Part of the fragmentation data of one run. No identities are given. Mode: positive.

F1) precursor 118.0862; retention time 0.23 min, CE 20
strong (>30%): 118.085

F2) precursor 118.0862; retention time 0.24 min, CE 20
strong (>30%): 118.086

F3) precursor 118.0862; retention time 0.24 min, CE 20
strong (>30%): 118.087
medium (5-30%): 104.110

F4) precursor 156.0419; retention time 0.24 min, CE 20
strong (>30%): 113.049 129.047

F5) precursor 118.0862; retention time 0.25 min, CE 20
strong (>30%): 118.084 118.091
medium (5-30%): 118.163

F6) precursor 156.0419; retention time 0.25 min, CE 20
strong (>30%): 107.048 112.054

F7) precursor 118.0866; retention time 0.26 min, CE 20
strong (>30%): 118.089
medium (5-30%): 109.054

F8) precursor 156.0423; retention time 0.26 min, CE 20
strong (>30%): 112.050

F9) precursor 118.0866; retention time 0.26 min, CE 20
strong (>30%): 118.084 118.091

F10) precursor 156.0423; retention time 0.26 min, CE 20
strong (>30%): 115.051 119.052 142.078 156.041

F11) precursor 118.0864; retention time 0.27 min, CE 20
strong (>30%): 118.089
medium (5-30%): 102.084

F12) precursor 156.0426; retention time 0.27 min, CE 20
strong (>30%): 112.054 131.085 141.068 142.081

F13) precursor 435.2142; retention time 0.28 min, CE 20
strong (>30%): 118.083 128.105 137.103 143.089 166.944 189.098
medium (5-30%): 230.090 365.136

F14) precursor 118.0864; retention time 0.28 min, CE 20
strong (>30%): 118.077 118.087
medium (5-30%): 118.064

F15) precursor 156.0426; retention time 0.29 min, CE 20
strong (>30%): 129.073

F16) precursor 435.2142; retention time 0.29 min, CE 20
strong (>30%): 129.008 130.081 145.102 237.113 418.201

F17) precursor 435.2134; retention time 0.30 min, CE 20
strong (>30%): 126.925 133.138
medium (5-30%): 117.069 118.083 129.075 135.116 156.086 157.093 177.064 181.158 203.177 259.104 420.211

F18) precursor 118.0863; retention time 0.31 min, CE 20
strong (>30%): 118.085

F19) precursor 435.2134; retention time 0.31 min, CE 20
strong (>30%): 435.217
medium (5-30%): 127.076 141.069 163.150 185.101 193.128 202.996 303.092 334.355 336.681

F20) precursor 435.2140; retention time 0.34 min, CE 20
strong (>30%): 135.125 155.087 182.066 195.076 218.975 221.122 221.196 241.148 243.103 300.109

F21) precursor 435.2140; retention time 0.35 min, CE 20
strong (>30%): 169.100 183.072 185.107 213.088 225.099

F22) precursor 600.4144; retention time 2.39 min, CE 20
strong (>30%): 107.089 121.100 125.112 133.102 145.103 157.098 157.107 159.117 173.129 195.113 198.133 209.137 210.127 221.150 233.158 247.159 260.171 365.183

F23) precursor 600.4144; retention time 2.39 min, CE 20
strong (>30%): 107.087 119.085 147.117 157.103 159.118 167.104 169.098 171.115 185.130 203.113 209.138 223.150 297.209
medium (5-30%): 197.131 221.131 221.154 233.149 251.145

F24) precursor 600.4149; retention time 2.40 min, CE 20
strong (>30%): 105.070 107.086 119.086 133.100 145.101 157.101 159.108 159.121 167.101 171.117 175.113 221.137 233.123 233.152 247.164 255.176 307.212 373.269

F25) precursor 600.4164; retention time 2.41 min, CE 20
strong (>30%): 121.102 131.083 145.103 157.100 159.121 187.142 197.123 207.102 209.134 211.146 233.159
medium (5-30%): 119.085 147.083 147.121 157.108 171.117 187.154 237.129

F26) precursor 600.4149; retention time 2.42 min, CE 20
strong (>30%): 107.087 119.086 121.106 145.098 149.097 157.099 159.109 159.119 167.111 175.149 183.122 195.111 197.121 209.130 221.153 233.149 273.163 600.420

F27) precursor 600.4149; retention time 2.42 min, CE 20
strong (>30%): 109.100 120.089 121.104 133.105 143.085 145.102 149.102 157.105 159.117 167.110 171.116 183.114 195.112 199.154 209.133 211.147 241.253 255.173

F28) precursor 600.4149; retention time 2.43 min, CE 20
strong (>30%): 107.088 119.087 141.927 145.094 155.104 183.122 221.139 255.179 279.944
medium (5-30%): 121.058 131.086 141.870 156.094 157.100 173.132 209.131 233.142 237.160

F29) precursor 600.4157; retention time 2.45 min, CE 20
strong (>30%): 107.090 121.097 145.101 147.121 157.101 159.104 159.117 167.100 167.109 185.133 199.160 209.122 211.147 221.154 223.145 233.154 250.158 370.243

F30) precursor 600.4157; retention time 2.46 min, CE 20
strong (>30%): 105.071 107.087 119.086 121.103 133.103 145.106 155.105 157.101 159.082 167.112 171.117 185.133 209.131 215.143 221.159 233.160 374.258
medium (5-30%): 109.098

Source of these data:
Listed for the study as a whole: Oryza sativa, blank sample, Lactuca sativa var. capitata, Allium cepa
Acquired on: Waters Xevo G2 Q-Tof
Run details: cultivar: Coconut ice; organism: Helianthus annuus; growth med: soil (promix and vermiculite); tissue: leaf, stem
Data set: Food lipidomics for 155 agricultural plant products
